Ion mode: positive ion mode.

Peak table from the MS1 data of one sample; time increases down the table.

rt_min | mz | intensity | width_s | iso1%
8.84 | 109.515 | 5.1e0 | 17 | -
8.84 | 327.813 | 3.0e0 | 9 | -
8.86 | 297.087 | 1.3e1 | 9 | -
8.88 | 187.920 | 2.2e1 | 12 | -
8.89 | 110.975 | 9.9e0 | 17 | -
8.91 | 185.992 | 1.2e1 | 5 | -
8.91 | 126.966 | 1.2e1 | 9 | -
8.93 | 189.924 | 1.1e1 | 6 | -
8.93 | 100.842 | 3.0e0 | 8 | -
8.94 | 185.985 | 8.1e0 | 10 | -
8.94 | 149.020 | 6.1e0 | 6 | -
8.96 | 111.519 | 1.1e1 | 13 | -
8.96 | 111.970 | 8.1e0 | 11 | -
8.98 | 182.965 | 2.2e1 | 9 | -
8.98 | 184.924 | 1.4e1 | 12 | -
8.98 | 608.218 | 1.3e1 | 8 | -
8.98 | 826.242 | 1.0e1 | 6 | -
8.98 | 156.964 | 7.1e0 | 13 | -
8.99 | 321.045 | 1.7e1 | 7 | -
8.99 | 543.026 | 1.2e1 | 12 | -
8.99 | 265.104 | 1.1e1 | 7 | -
8.99 | 281.044 | 6.7e0 | 10 | -
9.01 | 241.880 | 1.9e1 | 13 | -
9.01 | 108.962 | 1.5e1 | 15 | -
9.01 | 142.995 | 1.5e1 | 9 | -
9.01 | 189.929 | 1.1e1 | 15 | -
9.03 | 154.965 | 2.1e1 | 6 | -
9.03 | 293.028 | 1.2e1 | 5 | -
9.03 | 130.964 | 1.2e1 | 7 | -
9.03 | 249.014 | 6.1e0 | 9 | -
9.05 | 515.055 | 1.9e1 | 6 | -
9.05 | 324.042 | 1.8e1 | 13 | -
9.05 | 194.997 | 1.3e1 | 8 | -
9.06 | 100.962 | 2.1e1 | 5 | -
9.06 | 589.027 | 1.9e1 | 9 | -
9.06 | 111.517 | 1.5e1 | 6 | -
9.06 | 116.972 | 9.6e0 | 8 | -
9.06 | 121.958 | 9.0e0 | 6 | -
9.06 | 171.147 | 6.1e0 | 10 | -
9.08 | 103.959 | 7.1e0 | 7 | -
